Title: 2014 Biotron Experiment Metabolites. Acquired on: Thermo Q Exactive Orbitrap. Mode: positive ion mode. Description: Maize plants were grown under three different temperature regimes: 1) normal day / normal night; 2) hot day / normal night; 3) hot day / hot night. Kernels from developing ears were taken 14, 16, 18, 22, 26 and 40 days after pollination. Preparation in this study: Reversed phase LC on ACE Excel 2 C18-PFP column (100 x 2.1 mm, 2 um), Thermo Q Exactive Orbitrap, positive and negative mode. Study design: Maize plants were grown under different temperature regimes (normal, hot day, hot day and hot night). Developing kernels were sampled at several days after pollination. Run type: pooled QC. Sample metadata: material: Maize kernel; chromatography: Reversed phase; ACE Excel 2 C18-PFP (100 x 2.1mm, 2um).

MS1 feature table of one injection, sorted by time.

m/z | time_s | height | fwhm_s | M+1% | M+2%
94.5462 | 621 | 2.0e5 | 15 | - | -
109.5246 | 621 | 6.1e4 | 14 | - | -
236.1621 | 621 | 5.8e4 | 5 | - | -
214.1802 | 621 | 4.4e4 | 3 | - | -
90.0089 | 621 | 4.4e4 | 6 | - | -
102.0607 | 622 | 1.2e5 | 3 | - | -
104.5325 | 622 | 9.2e4 | 18 | - | -
102.0316 | 622 | 3.2e5 | 10 | - | -
122.5623 | 622 | 6.0e4 | 2 | - | -
132.0355 | 623 | 6.8e4 | 50 | - | -
91.0252 | 623 | 5.8e4 | 12 | - | -
82.0227 | 624 | 2.3e5 | 4 | - | -
102.0232 | 624 | 2.0e5 | 15 | - | -
90.5074 | 624 | 1.3e5 | 6 | - | -
99.0144 | 624 | 8.6e4 | 4 | - | -
122.5327 | 624 | 5.5e4 | 8 | - | -
267.2320 | 624 | 4.3e4 | 4 | - | -
70.0132 | 625 | 1.7e5 | 6 | - | -
102.0068 | 625 | 1.8e5 | 3 | - | -
207.0687 | 625 | 4.9e4 | 15 | - | -
126.5424 | 625 | 5.0e4 | 12 | - | -
90.0089 | 625 | 4.7e4 | 4 | - | -
82.0199 | 626 | 5.5e4 | 3 | - | -
122.5836 | 626 | 6.6e4 | 5 | - | -
102.0618 | 626 | 1.9e5 | 7 | - | -
229.0505 | 627 | 8.6e4 | 19 | - | -
83.5176 | 627 | 9.4e4 | 22 | - | -
102.0502 | 627 | 6.3e4 | 6 | - | -
112.5202 | 628 | 6.0e4 | 3 | - | -
102.0066 | 628 | 2.0e5 | 3 | - | -
82.0228 | 629 | 2.2e5 | 22 | - | -
90.5074 | 629 | 1.1e5 | 6 | - | -
99.0144 | 629 | 8.5e4 | 3 | - | -
102.0665 | 629 | 5.6e4 | 13 | - | -
311.1468 | 629 | 4.5e4 | 11 | - | -
234.1465 | 629 | 1.9e5 | 4 | - | -
212.1648 | 629 | 1.2e5 | 4 | - | -
81.5185 | 629 | 2.8e5 | 3 | - | -
122.5439 | 629 | 6.8e4 | 5 | - | -
112.5203 | 629 | 5.8e4 | 4 | - | -
110.0508 | 629 | 4.4e4 | 5 | - | -
500.3796 | 629 | 4.2e4 | 7 | - | -
193.1590 | 630 | 1.1e5 | 6 | - | -
164.0381 | 630 | 7.4e4 | 14 | - | -
175.0940 | 631 | 6.6e4 | 6 | - | -
204.1023 | 631 | 4.5e4 | 5 | - | -
251.1618 | 632 | 2.6e5 | 9 | - | -
132.0355 | 632 | 6.8e4 | 9 | - | -
122.5833 | 632 | 6.0e4 | 14 | - | -
211.1694 | 632 | 8.2e4 | 8 | - | -
99.0144 | 632 | 7.4e4 | 5 | - | -
122.5330 | 632 | 4.8e4 | 2 | - | -
122.5128 | 632 | 4.5e4 | 1 | - | -
70.0132 | 633 | 1.8e5 | 14 | - | -
90.0089 | 633 | 5.1e4 | 3 | - | -
169.0757 | 634 | 6.8e4 | 3 | - | -
102.0067 | 634 | 1.8e5 | 3 | - | -
102.0613 | 635 | 1.7e5 | 3 | - | -
288.9220 | 635 | 1.5e5 | 234 | - | -
405.2849 | 635 | 4.6e4 | 4 | - | -
111.0669 | 635 | 8.0e4 | 14 | - | -
102.0665 | 636 | 7.1e4 | 6 | - | -
229.1438 | 636 | 6.2e4 | 4 | - | -
174.5836 | 636 | 4.5e4 | 3 | - | -
123.0556 | 636 | 4.4e4 | 12 | - | -
89.5073 | 636 | 6.3e5 | 3 | - | -
110.5223 | 636 | 5.9e5 | 2 | - | -
102.0080 | 636 | 1.5e5 | 2 | - | -
99.0144 | 637 | 8.1e4 | 9 | - | -
122.5327 | 637 | 5.8e4 | 6 | - | -
111.0669 | 637 | 7.4e4 | 6 | - | -
90.0088 | 637 | 4.7e4 | 4 | - | -
90.5075 | 637 | 9.0e4 | 2 | - | -
83.0694 | 637 | 7.4e4 | 10 | - | -
91.0252 | 638 | 4.3e4 | 3 | - | -
205.6146 | 638 | 1.5e5 | 6 | 26 | -
295.2268 | 638 | 7.9e4 | 6 | 25 | -
348.2742 | 638 | 8.8e4 | 7 | 19 | -
353.2305 | 638 | 8.7e4 | 6 | - | -
83.0530 | 638 | 7.5e4 | 8 | - | -
112.5203 | 638 | 6.6e4 | 9 | - | -
89.5073 | 639 | 6.1e5 | 2 | - | -
226.1277 | 639 | 6.7e4 | 6 | - | -
91.0251 | 639 | 4.2e4 | 2 | - | -
102.0457 | 639 | 1.8e5 | 4 | - | -
102.0069 | 639 | 1.7e5 | 3 | - | -
90.5074 | 639 | 1.2e5 | 3 | - | -
122.5624 | 639 | 5.8e4 | 6 | - | -
154.0702 | 639 | 4.5e4 | 14 | - | -
350.2302 | 640 | 7.8e4 | 9 | - | -
136.0220 | 640 | 1.6e5 | 11 | - | -
132.0355 | 640 | 5.8e4 | 8 | - | -
321.2039 | 640 | 5.5e4 | 22 | - | -
102.0616 | 641 | 1.7e5 | 1 | - | -
89.5073 | 641 | 6.2e5 | 5 | - | -
226.1801 | 641 | 4.5e5 | 4 | 14 | -
266.1725 | 641 | 2.5e5 | 4 | 18 | -
121.0653 | 641 | 1.0e5 | 15 | - | -
155.1069 | 641 | 1.0e5 | 8 | - | -
111.0557 | 641 | 9.2e4 | 81 | - | -
182.5991 | 642 | 9.3e4 | 4 | 32 | -
91.0252 | 642 | 4.7e4 | 3 | - | -
125.0457 | 642 | 4.5e4 | 26 | - | -
137.5297 | 642 | 4.3e4 | 4 | - | -
427.2671 | 642 | 2.0e5 | 5 | - | -
102.0069 | 642 | 1.9e5 | 2 | - | -
102.0558 | 643 | 7.1e4 | 15 | - | -
112.5202 | 643 | 7.0e4 | 5 | - | -
83.5176 | 643 | 8.6e4 | 10 | - | -
428.2703 | 643 | 4.4e4 | 6 | - | -
137.0601 | 643 | 4.6e4 | 10 | - | -
102.0617 | 644 | 1.7e5 | 6 | - | -
83.0694 | 644 | 7.6e4 | 12 | - | -
83.0812 | 644 | 7.2e4 | 5 | - | -
122.5834 | 644 | 5.7e4 | 5 | - | -
132.0355 | 644 | 8.3e4 | 6 | - | -
227.1642 | 646 | 8.7e4 | 4 | - | -
73.5325 | 646 | 8.8e4 | 13 | - | -
102.0456 | 647 | 1.7e5 | 8 | - | -
102.0069 | 647 | 1.8e5 | 4 | - | -
102.0233 | 648 | 1.9e5 | 4 | - | -
122.5329 | 648 | 6.1e4 | 7 | - | -
122.5113 | 648 | 6.0e4 | 4 | - | -
90.5074 | 648 | 1.0e5 | 9 | - | -
102.0665 | 648 | 5.7e4 | 3 | - | -
99.0143 | 648 | 6.9e4 | 3 | - | -
214.1804 | 649 | 3.9e5 | 15 | - | -
112.5202 | 649 | 5.4e4 | 5 | - | -
82.0227 | 649 | 1.9e5 | 2 | - | -
122.5623 | 649 | 4.5e4 | 2 | - | -
89.5073 | 650 | 6.0e5 | 7 | - | -
94.5463 | 650 | 1.9e5 | 32 | - | -
102.0079 | 650 | 1.7e5 | 5 | - | -
122.5440 | 650 | 5.4e4 | 3 | - | -
102.0621 | 650 | 1.7e5 | 2 | - | -
227.1255 | 650 | 5.5e4 | 4 | - | -
236.1621 | 651 | 4.4e5 | 15 | 13 | -
83.5176 | 651 | 8.9e4 | 9 | - | -
123.0808 | 651 | 4.6e4 | 26 | - | -
91.0252 | 651 | 4.9e4 | 9 | - | -
123.5456 | 652 | 1.2e5 | 104 | - | -
132.0355 | 652 | 6.7e4 | 7 | - | -
82.0199 | 652 | 4.9e4 | 12 | - | -
215.1836 | 652 | 4.7e4 | 14 | - | -
70.0132 | 652 | 1.5e5 | 25 | - | -
558.4220 | 652 | 4.5e4 | 8 | - | -
102.0667 | 653 | 6.8e4 | 4 | - | -
122.5843 | 653 | 5.4e4 | 3 | - | -
122.5128 | 653 | 5.3e4 | 3 | - | -
139.0756 | 653 | 5.2e4 | 11 | - | -
90.0089 | 653 | 4.6e4 | 2 | - | -
83.0411 | 654 | 8.2e4 | 5 | - | -
83.0526 | 654 | 5.9e4 | 6 | - | -
110.5224 | 654 | 6.2e5 | 4 | - | -
235.0003 | 654 | 5.5e4 | 121 | - | -
139.1121 | 654 | 8.2e4 | 12 | - | -
73.5324 | 654 | 7.4e4 | 4 | - | -
112.5202 | 654 | 6.1e4 | 7 | - | -
99.0144 | 655 | 7.5e4 | 1 | - | -
265.2165 | 655 | 7.1e4 | 5 | - | -
327.1414 | 655 | 5.1e4 | 4 | - | -
309.1675 | 655 | 4.4e4 | 6 | - | -
103.5338 | 655 | 4.8e4 | 5 | - | -
123.0556 | 656 | 4.2e4 | 5 | - | -
233.1625 | 656 | 1.2e5 | 4 | - | -
102.0458 | 656 | 1.7e5 | 11 | - | -
211.1805 | 656 | 4.8e4 | 4 | - | -
109.0654 | 657 | 4.9e4 | 6 | - | -
102.0610 | 657 | 1.3e5 | 2 | - | -
226.0123 | 657 | 7.1e4 | 243 | - | -
151.1120 | 657 | 6.1e4 | 6 | - | -
102.0071 | 657 | 1.7e5 | 2 | - | -
142.0978 | 658 | 8.2e4 | 84 | - | -
118.0475 | 658 | 8.2e4 | 41 | - | -
132.0353 | 658 | 5.8e4 | 2 | - | -
123.0553 | 658 | 4.3e4 | 3 | - | -
99.0144 | 659 | 5.6e4 | 3 | - | -
110.5224 | 659 | 5.8e5 | 4 | - | -
110.0085 | 659 | 4.7e4 | 15 | - | -
89.5073 | 660 | 5.7e5 | 6 | - | -
83.5176 | 660 | 8.3e4 | 40 | - | -
122.5328 | 660 | 5.5e4 | 7 | - | -
356.9096 | 660 | 5.4e4 | 38 | - | -
122.5836 | 660 | 5.4e4 | 3 | - | -
180.5838 | 660 | 5.2e4 | 3 | - | -
81.5159 | 660 | 5.0e4 | 5 | - | -
99.0143 | 660 | 6.0e4 | 2 | - | -
110.5223 | 661 | 5.5e5 | 2 | - | -
187.1266 | 661 | 1.4e5 | 5 | - | -
122.5440 | 661 | 6.2e4 | 6 | - | -
160.0704 | 661 | 6.2e4 | 5 | - | -
123.1173 | 661 | 5.0e4 | 5 | - | -
307.2243 | 661 | 4.9e4 | 13 | - | -
102.0078 | 661 | 1.6e5 | 4 | - | -
112.5202 | 661 | 6.0e4 | 5 | - | -
102.0184 | 661 | 4.5e4 | 3 | - | -
82.0227 | 662 | 1.7e5 | 4 | - | -
102.0622 | 662 | 1.5e5 | 2 | - | -
111.0669 | 662 | 8.6e4 | 27 | - | -
123.0554 | 662 | 4.6e4 | 5 | - | -
